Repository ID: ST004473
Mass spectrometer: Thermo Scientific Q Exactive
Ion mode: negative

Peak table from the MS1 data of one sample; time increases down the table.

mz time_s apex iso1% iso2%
353.078 785 3.9e5 - -
144.067 785 2.4e5 - -
161.914 785 1.9e5 - -
613.141 787 1.1e6 24 -
200.054 787 6.1e5 - -
157.014 787 4.0e5 - -
118.010 787 3.0e5 - -
566.123 787 3.0e5 - -
272.089 787 2.9e5 - -
145.006 787 2.4e5 - -
140.963 787 2.3e5 - -
587.030 789 4.6e5 14 -
432.559 789 4.2e5 31 -
571.068 789 3.3e5 - -
247.094 789 3.3e5 - -
115.921 789 3.3e5 - -
189.052 789 3.1e5 - -
145.117 789 2.9e5 - -
196.054 789 2.7e5 - -
320.056 789 2.2e5 - -
127.051 791 9.2e5 6 -
252.486 791 5.8e5 - -
227.065 791 5.4e5 8 -
505.979 791 4.1e5 - -
158.939 791 3.5e5 - -
329.031 791 3.3e5 - -
167.044 791 3.1e5 - -
117.929 791 3.0e5 - -
103.040 791 2.6e5 - -
447.091 791 2.0e5 - -
354.062 792 1.5e6 11 -
125.856 792 2.5e5 - -
208.058 792 2.3e5 - -
140.965 792 2.1e5 - -
343.092 792 2.0e5 - -
261.073 792 1.8e5 - -
123.859 794 3.3e5 - -
378.098 794 2.5e5 - -
156.028 794 2.0e5 - -
146.966 795 8.7e5 - -
236.953 795 4.2e5 - -
235.954 795 3.8e5 - -
610.114 795 2.4e5 - -
126.905 797 3.4e5 - -
278.001 797 2.8e5 - -
248.072 797 2.6e5 - -
78.958 797 1.8e5 - -
338.067 799 1.3e6 10 -
75.009 799 8.6e5 - -
174.016 799 3.6e5 - -
141.070 799 2.4e5 - -
261.062 799 2.2e5 - -
300.049 799 2.2e5 - -
154.942 799 1.8e5 - -
171.006 801 1.0e6 5 -
289.010 801 9.9e5 - -
333.060 801 7.0e5 - -
323.029 801 7.0e5 10 -
296.052 801 5.3e5 - -
313.975 801 2.5e5 - -
236.031 801 2.3e5 - -
205.036 802 4.7e5 - -
535.085 802 4.5e5 36 -
163.025 802 2.3e5 - -
540.054 804 5.4e5 22 -
110.985 804 5.3e5 - -
186.038 804 2.6e5 - -
149.009 804 2.3e5 - -
213.947 804 1.7e5 - -
131.083 806 9.5e5 - -
318.096 806 7.2e5 12 -
174.088 807 1.6e6 7 -
275.078 807 2.1e5 - -
122.025 809 1.1e6 - -
275.125 809 9.0e5 12 -
402.995 809 2.5e5 - -
287.100 809 2.4e5 - -
187.109 809 2.3e5 - -
273.002 811 1.3e6 - -
158.939 811 1.1e6 - -
639.106 811 1.1e6 52 -
335.025 811 9.2e5 34 -
667.566 811 8.5e5 - -
689.047 811 8.2e5 23 47
668.564 811 8.0e5 47 -
640.104 811 7.7e5 44 -
344.020 811 3.5e5 32 -
633.128 811 3.1e5 26 -
306.068 811 2.4e5 - -
345.017 811 1.8e5 - -
574.033 811 1.7e5 - -
742.069 812 1.0e6 27 6
541.022 812 5.1e5 18 45
586.527 812 3.2e5 35 -
679.055 812 2.0e5 47 -
425.081 814 9.1e5 13 9
481.001 814 8.1e5 18 49
174.993 814 7.8e5 - -
259.023 814 7.4e5 11 -
132.982 814 3.2e5 - -
247.971 814 3.0e5 20 44
362.051 814 2.3e5 - -
132.030 816 1.2e6 5 -
265.043 816 7.5e5 - -
201.026 816 3.7e5 - -
131.046 816 2.8e5 - -
262.033 816 2.2e5 - -
527.971 816 2.1e5 - -
111.009 817 7.9e5 - -
482.962 817 4.1e5 - -
765.042 817 2.2e5 28 57
214.833 819 1.3e6 - -
212.835 819 1.2e6 - -
96.999 819 1.0e6 - -
216.830 819 5.4e5 - -
97.001 819 4.4e5 - -
252.491 819 2.5e5 - -
197.895 821 8.5e5 13 -
194.901 821 3.9e5 - -
198.893 821 2.3e5 - -
96.933 822 1.0e6 - -
277.033 822 9.7e5 - -
254.959 822 4.7e5 - -
78.937 822 4.4e5 - -
194.859 822 3.7e5 - -
202.012 822 2.7e5 - -
296.983 822 2.6e5 - -
184.986 822 2.2e5 - -
294.872 822 2.1e5 - -
217.836 822 2.0e5 - -
203.869 824 6.9e5 - -
198.918 824 5.2e5 - -
603.966 824 4.8e5 14 -
78.981 824 4.6e5 - -
215.838 824 4.2e5 - -
195.032 824 4.2e5 - -
198.983 824 3.5e5 - -
80.963 824 2.5e5 - -
134.943 824 2.3e5 - -
404.054 824 2.0e5 - -
140.977 824 1.7e5 - -
314.906 826 1.4e6 - -
74.025 826 9.1e5 - -
412.883 826 8.9e5 - -
158.925 826 8.2e5 - -
159.965 826 6.3e5 - -
488.878 826 5.3e5 - -
414.846 826 2.1e5 - -
610.801 826 2.0e5 - -
194.937 827 1.1e6 - -
78.982 827 4.6e5 - -
195.034 827 4.1e5 - -
512.823 827 3.4e5 - -
88.988 827 2.5e5 - -
294.928 827 2.3e5 - -
178.940 827 2.2e5 - -
586.855 827 2.1e5 - -
97.006 829 1.0e6 - -
413.171 829 6.4e5 - -
132.946 829 6.2e5 - -
451.127 829 5.9e5 - -
353.150 829 5.5e5 - -
205.867 829 5.4e5 - -
510.859 829 3.3e5 - -
128.939 829 2.0e5 - -
98.956 829 1.9e5 - -
549.103 829 1.8e5 - -
175.947 829 1.7e5 - -
334.880 831 3.2e5 - -
239.017 834 6.5e5 - -
126.905 836 4.7e5 - -
78.936 836 3.7e5 - -
96.933 838 8.8e5 - -
74.025 838 6.9e5 - -
106.041 838 3.2e5 - -
211.002 840 2.6e5 - -
423.030 841 3.2e5 - -
154.942 841 2.3e5 - -
140.012 843 6.1e5 - -
96.933 848 4.0e5 - -
154.942 848 1.9e5 - -
96.940 850 1.4e6 - -
98.974 858 4.9e5 - -
154.942 863 2.0e5 - -
378.013 865 4.6e5 - -
122.985 865 3.1e5 - -
218.036 865 2.2e5 - -
362.039 865 2.2e5 - -
241.959 865 2.0e5 - -
76.970 866 2.9e5 - -
244.059 868 6.5e5 9 -
182.059 868 3.6e5 - -
425.146 868 2.3e5 - -
242.203 868 1.8e5 - -
97.007 870 2.5e5 - -
324.083 870 2.1e5 15 -
96.939 872 7.7e5 - -
234.981 873 1.1e6 - -
244.084 873 2.3e5 - -
242.199 873 2.0e5 - -
337.002 875 5.4e5 11 41
96.933 880 3.5e5 - -
97.000 882 7.2e5 - -
96.940 883 5.5e5 - -
96.939 887 6.3e5 - -
97.007 887 2.0e5 - -
96.938 892 5.0e5 - -
76.970 892 3.2e5 - -
96.933 892 2.2e5 - -
73.029 895 4.5e5 - -
74.025 897 3.2e5 - -
176.984 899 1.7e5 - -
126.905 902 5.5e5 - -
97.001 902 4.7e5 - -
106.041 902 3.6e5 - -
93.035 902 2.1e5 - -
96.940 904 5.5e5 - -
73.029 906 4.3e5 - -
97.000 907 5.5e5 - -
126.905 907 5.8e5 - -
96.940 907 5.1e5 - -
76.970 908 3.2e5 - -
96.938 909 3.0e5 - -
106.041 909 2.4e5 - -
96.939 910 5.3e5 - -
136.892 911 5.5e5 - -
135.895 911 2.0e5 - -
96.999 911 4.5e5 - -
96.933 911 1.8e5 - -
126.905 912 5.9e5 - -
97.000 912 5.0e5 - -
96.940 914 4.7e5 - -
97.000 915 5.1e5 - -
96.977 915 2.2e5 - -
96.939 916 4.9e5 - -
272.884 917 2.4e5 - -
74.025 917 2.9e5 - -
96.938 918 2.6e5 - -
96.933 918 1.8e5 - -
74.025 918 2.7e5 - -
126.905 919 5.8e5 - -
97.001 920 4.4e5 - -
126.905 920 5.8e5 - -
97.000 921 4.8e5 - -
195.906 921 2.9e5 - -
141.071 921 1.7e5 - -
97.007 922 1.7e5 - -
106.041 923 2.4e5 - -
96.933 923 1.8e5 - -
96.939 924 2.8e5 - -
97.001 924 4.7e5 - -
96.939 925 4.8e5 - -
235.954 925 2.4e5 - -
74.025 925 2.7e5 - -
134.865 926 2.7e5 - -
132.868 927 5.1e5 - -
97.000 927 5.0e5 - -
97.006 929 1.7e5 - -
74.025 929 2.8e5 - -
97.007 930 1.7e5 - -
96.939 930 5.0e5 - -
126.905 931 5.0e5 - -
140.964 931 1.7e5 - -
97.000 932 4.9e5 - -
236.953 932 1.9e5 - -
97.006 932 1.8e5 - -
141.070 932 1.7e5 - -
96.933 933 1.9e5 - -
141.071 934 1.8e5 - -
97.000 934 5.4e5 - -
97.000 935 5.6e5 - -
74.025 935 2.3e5 - -
97.006 935 2.0e5 - -
126.905 936 5.4e5 - -
97.000 938 6.2e5 - -
74.025 938 2.4e5 - -
96.939 938 3.4e5 - -
96.933 940 2.3e5 - -
96.940 940 5.8e5 - -
126.905 941 5.8e5 - -
96.939 941 6.5e5 - -
96.940 942 6.0e5 - -
74.025 942 2.4e5 - -
97.000 943 6.7e5 - -
96.933 944 2.7e5 - -
96.940 944 6.5e5 - -
97.000 946 7.2e5 - -
97.000 948 7.9e5 - -
96.939 949 8.6e5 - -
96.940 952 3.5e5 - -
74.025 952 2.5e5 - -
96.933 952 3.0e5 - -
97.006 953 2.9e5 - -
97.000 954 8.6e5 - -
194.937 954 3.0e5 - -
96.938 955 1.7e5 - -
96.933 956 3.0e5 - -
254.959 956 1.8e5 - -
292.924 956 9.1e5 - -
97.007 957 2.9e5 - -
97.000 958 8.5e5 - -
98.974 959 5.2e5 - -
96.934 960 2.9e5 - -
76.970 960 2.1e5 - -
97.001 961 2.7e5 - -
96.940 961 8.2e5 - -
116.929 961 7.9e5 - -
134.895 961 4.0e5 - -
97.006 962 3.0e5 - -
412.883 962 2.2e5 - -
96.939 963 8.6e5 - -
122.033 963 1.7e5 - -
97.000 964 8.4e5 - -
176.936 964 1.5e6 - -
74.025 964 2.3e5 - -
134.895 964 3.8e5 - -
98.972 964 3.6e5 - -
97.001 965 7.6e5 - -
96.933 965 3.0e5 - -
97.006 966 3.0e5 - -
97.007 967 2.9e5 - -
96.932 967 1.9e5 - -
126.905 968 5.2e5 - -
74.025 968 2.6e5 - -
96.939 968 8.8e5 - -
96.933 968 3.1e5 - -
105.038 969 3.9e5 - -
96.940 969 3.3e5 - -
126.905 969 5.5e5 - -
97.006 969 3.0e5 - -
74.025 969 2.5e5 - -
197.895 970 3.0e5 - -
97.000 970 8.2e5 - -
96.933 971 2.9e5 - -
222.135 971 2.6e5 - -
98.974 971 4.7e5 - -
97.000 972 8.2e5 - -
97.000 973 7.3e5 - -
116.929 974 6.1e5 - -
97.000 974 8.1e5 - -
96.939 974 7.7e5 - -
334.880 975 2.6e5 - -
97.000 976 7.4e5 - -
122.033 976 1.7e5 - -
97.007 977 2.9e5 - -
96.939 977 7.5e5 - -
116.929 978 5.8e5 - -
96.932 978 2.3e5 - -
97.006 979 2.6e5 - -
116.929 979 6.0e5 - -
97.000 979 2.6e5 - -
96.933 980 2.6e5 - -
97.001 980 6.6e5 - -
96.939 982 6.9e5 - -
96.939 984 6.6e5 - -
97.000 985 6.7e5 - -
116.929 985 6.2e5 - -
97.001 986 5.6e5 - -
97.000 987 5.8e5 - -
96.933 987 2.3e5 - -
96.939 988 6.7e5 - -
129.056 988 4.8e5 8 -
254.914 989 8.9e5 - -
116.929 989 6.2e5 - -
96.940 989 5.0e5 - -
96.939 990 6.5e5 - -
97.006 990 2.3e5 - -
96.932 990 1.9e5 - -
97.000 990 6.4e5 - -
134.895 991 3.2e5 - -
74.025 991 2.2e5 - -
155.063 992 1.7e5 - -
97.006 992 2.2e5 - -
120.035 993 3.7e5 - -
314.881 994 3.4e5 - -
134.895 994 2.9e5 - -
96.961 994 1.2e6 - -
96.933 994 2.1e5 - -
120.035 995 3.6e5 - -
97.006 996 2.1e5 - -
97.000 997 5.7e5 - -
274.873 998 5.2e5 - -
252.924 998 2.9e5 - -
294.994 998 2.1e5 - -
154.941 998 1.7e5 - -
116.929 999 6.8e5 - -
96.939 999 5.4e5 - -
95.980 1000 4.0e5 - -
156.998 1001 4.8e5 - -
195.906 1001 3.4e5 - -
272.884 1001 4.2e5 - -
156.005 1003 3.4e5 - -
76.970 1003 3.1e5 - -
96.939 1004 5.2e5 - -
154.941 1004 1.8e5 - -
236.953 1004 1.7e5 - -
235.954 1005 3.9e5 - -
140.962 1005 2.0e5 - -
100.986 1005 3.1e5 - -
96.933 1006 1.8e5 - -
